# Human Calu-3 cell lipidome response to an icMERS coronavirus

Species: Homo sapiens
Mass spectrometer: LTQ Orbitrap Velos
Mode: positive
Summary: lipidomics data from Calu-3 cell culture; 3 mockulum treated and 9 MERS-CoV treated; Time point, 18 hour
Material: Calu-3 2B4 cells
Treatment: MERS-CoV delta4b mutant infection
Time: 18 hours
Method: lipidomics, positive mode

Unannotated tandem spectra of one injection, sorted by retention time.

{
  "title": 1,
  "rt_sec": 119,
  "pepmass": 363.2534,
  "ms2": [[99.0978, 43], [112.8453, 15], [148.9867, 16], [221.0851, 11], [223.0508, 11], [225.1693, 24], [231.1709, 13], [241.2023, 7], [243.1783, 14], [244.0838, 8], [247.1155, 39], [259.0710, 6], [265.0896, 38], [276.8271, 11], [297.3410, 7], [300.9173, 16], [302.2180, 8], [303.2206, 28], [304.8743, 6], [307.0706, 14], [309.3729, 25], [315.8926, 5], [319.9040, 25], [321.0411, 10], [322.9181, 13], [327.1659, 20], [336.9407, 19], [338.1917, 5], [345.0208, 100], [346.1115, 21]]
}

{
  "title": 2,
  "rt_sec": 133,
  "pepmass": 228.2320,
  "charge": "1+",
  "ms2": [[85.0465, 7], [85.9427, 7], [102.1141, 13], [152.1310, 5], [154.0866, 9], [158.1205, 4], [164.9057, 22], [167.9217, 9], [169.0905, 4], [174.0483, 4], [182.1139, 10], [186.0118, 10], [186.9724, 8], [192.0810, 19], [193.1920, 20], [200.0445, 5], [210.2237, 29], [211.1193, 100]]
}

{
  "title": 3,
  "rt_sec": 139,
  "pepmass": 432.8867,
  "ms2": [[85.0848, 12], [122.8994, 6], [133.0138, 6], [141.0775, 22], [151.0791, 16], [171.0526, 8], [209.0253, 7], [209.8876, 14], [210.9680, 8], [275.3038, 27], [289.1989, 17], [307.1808, 32], [309.2720, 10], [317.2035, 5], [319.1337, 24], [321.0121, 100], [321.9976, 7], [322.9931, 75], [323.8314, 13], [342.1224, 11], [348.0648, 15], [348.8900, 5], [350.8669, 32], [352.0600, 5], [353.1927, 5], [358.0779, 6], [359.1798, 7], [361.1956, 7], [373.0563, 52], [389.0817, 17], [391.9273, 6], [397.3129, 5], [398.2706, 5], [414.7077, 61], [415.3680, 89], [416.4174, 52]]
}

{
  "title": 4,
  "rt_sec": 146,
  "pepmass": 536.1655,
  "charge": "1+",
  "ms2": [[105.0408, 5], [128.9541, 9], [147.0655, 10], [149.0448, 41], [221.0833, 11], [223.0638, 10], [280.7094, 5], [281.0511, 100], [295.2145, 6], [299.0615, 64], [326.9673, 13], [341.0182, 11], [344.9758, 11], [359.0337, 6], [400.6583, 5], [415.0374, 51], [495.8458, 5]]
}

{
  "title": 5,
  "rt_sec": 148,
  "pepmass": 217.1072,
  "ms2": [[85.0945, 7], [100.9238, 6], [111.0519, 8], [114.9649, 4], [118.0028, 4], [127.0058, 3], [129.0729, 6], [131.0050, 4], [133.0924, 7], [139.1081, 12], [143.1591, 3], [155.0819, 72], [157.0431, 25], [158.1036, 7], [173.0860, 91], [176.0060, 55], [199.0695, 100]]
}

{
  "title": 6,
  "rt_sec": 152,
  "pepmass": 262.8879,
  "ms2": [[91.8752, 3], [104.8739, 3], [104.9923, 8], [128.9538, 10], [142.9387, 29], [164.9207, 100], [180.9893, 5], [181.8766, 3], [220.8872, 4], [220.9268, 7], [239.7258, 3], [245.2270, 9], [262.8872, 50]]
}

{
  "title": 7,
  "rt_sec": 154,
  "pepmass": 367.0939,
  "ms2": [[97.1345, 7], [137.1059, 9], [157.0984, 3], [164.9189, 2], [173.2231, 3], [193.2427, 4], [227.2168, 3], [241.2104, 5], [262.1024, 2], [265.1476, 3], [271.2318, 5], [301.1970, 8], [306.8104, 10], [308.0979, 10], [309.0586, 100], [321.3067, 12], [323.0680, 6], [324.2910, 5], [331.2495, 4], [339.0798, 6], [340.1146, 30], [348.2044, 3], [349.2805, 67], [350.0252, 11]]
}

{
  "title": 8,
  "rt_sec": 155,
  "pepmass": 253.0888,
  "ms2": [[115.1358, 3], [121.1017, 4], [123.1111, 4], [125.0103, 7], [133.1582, 3], [137.9534, 8], [139.0637, 7], [141.0809, 2], [147.0915, 5], [151.0827, 4], [155.0717, 4], [175.1186, 10], [177.0605, 9], [179.1633, 4], [193.0341, 10], [195.0570, 20], [197.2460, 15], [209.0710, 3], [211.1170, 8], [212.0570, 5], [217.2170, 14], [223.1828, 3], [225.2630, 6], [235.2428, 100], [236.0360, 5]]
}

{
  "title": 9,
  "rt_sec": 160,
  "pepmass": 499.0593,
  "ms2": [[247.1730, 10], [279.3248, 8], [329.3593, 6], [340.0096, 7], [363.0814, 10], [365.3122, 4], [366.1179, 23], [368.3586, 8], [370.9274, 10], [379.2469, 48], [383.3988, 4], [394.0855, 11], [397.9442, 8], [400.9836, 48], [401.9483, 9], [402.9189, 7], [409.9151, 6], [419.0162, 21], [422.7637, 7], [437.5207, 13], [438.8957, 29], [453.1527, 4], [454.8987, 10], [456.4516, 21], [457.3034, 5], [463.0070, 6], [464.3476, 11], [467.9570, 10], [470.0100, 5], [471.5036, 6], [472.3210, 18], [476.6954, 21], [479.6549, 17], [481.0341, 100], [482.0390, 31], [490.2987, 25]]
}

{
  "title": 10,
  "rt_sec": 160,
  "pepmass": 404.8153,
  "ms2": [[107.0275, 14], [113.0902, 9], [149.0829, 11], [164.9423, 8], [169.0290, 8], [183.1215, 11], [196.1316, 7], [201.1314, 12], [261.1842, 24], [264.9634, 14], [275.9427, 19], [284.2818, 13], [285.0204, 77], [286.1470, 18], [286.9939, 10], [288.0444, 11], [293.0386, 10], [304.9723, 15], [306.9718, 84], [307.7494, 10], [312.3850, 8], [315.1640, 21], [323.1954, 21], [325.0251, 23], [331.1870, 12], [345.0651, 38], [347.1617, 44], [360.1546, 26], [368.3000, 19], [369.3700, 22], [372.8400, 8], [386.6942, 100], [387.3156, 84], [388.3045, 23], [389.9037, 22], [396.1431, 43]]
}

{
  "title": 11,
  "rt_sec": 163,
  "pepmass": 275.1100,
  "ms2": [[107.0739, 12], [119.1314, 10], [128.0180, 5], [135.0867, 10], [141.9075, 10], [143.0815, 6], [145.0871, 6], [151.0818, 3], [154.1776, 14], [156.8875, 5], [162.0117, 10], [162.9501, 14], [165.0687, 4], [171.1376, 32], [175.0716, 15], [190.0757, 3], [195.1185, 7], [196.1104, 17], [197.1658, 3], [199.1734, 23], [201.0612, 5], [202.1686, 9], [205.2495, 8], [216.9155, 57], [219.1059, 12], [223.1539, 10], [229.0410, 18], [230.2375, 5], [239.9827, 8], [243.1246, 28], [247.1695, 23], [257.1644, 100], [258.1469, 82]]
}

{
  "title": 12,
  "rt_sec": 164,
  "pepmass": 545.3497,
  "ms2": [[133.0910, 8], [333.3502, 4], [348.0566, 3], [351.1065, 3], [357.0737, 5], [359.2392, 6], [372.7922, 5], [393.3229, 5], [411.1773, 9], [415.0738, 3], [425.3040, 8], [439.3732, 4], [447.1852, 4], [451.1458, 4], [455.2732, 6], [460.3308, 6], [469.4283, 4], [472.8969, 6], [482.4611, 4], [483.2369, 5], [487.2610, 6], [489.1561, 5], [490.4406, 4], [496.3586, 9], [500.6093, 6], [501.3566, 4], [509.1887, 11], [510.4574, 6], [513.5812, 10], [518.9373, 3], [522.9514, 5], [527.3084, 100], [527.9887, 81], [533.4629, 9], [534.1768, 17], [536.7354, 29]]
}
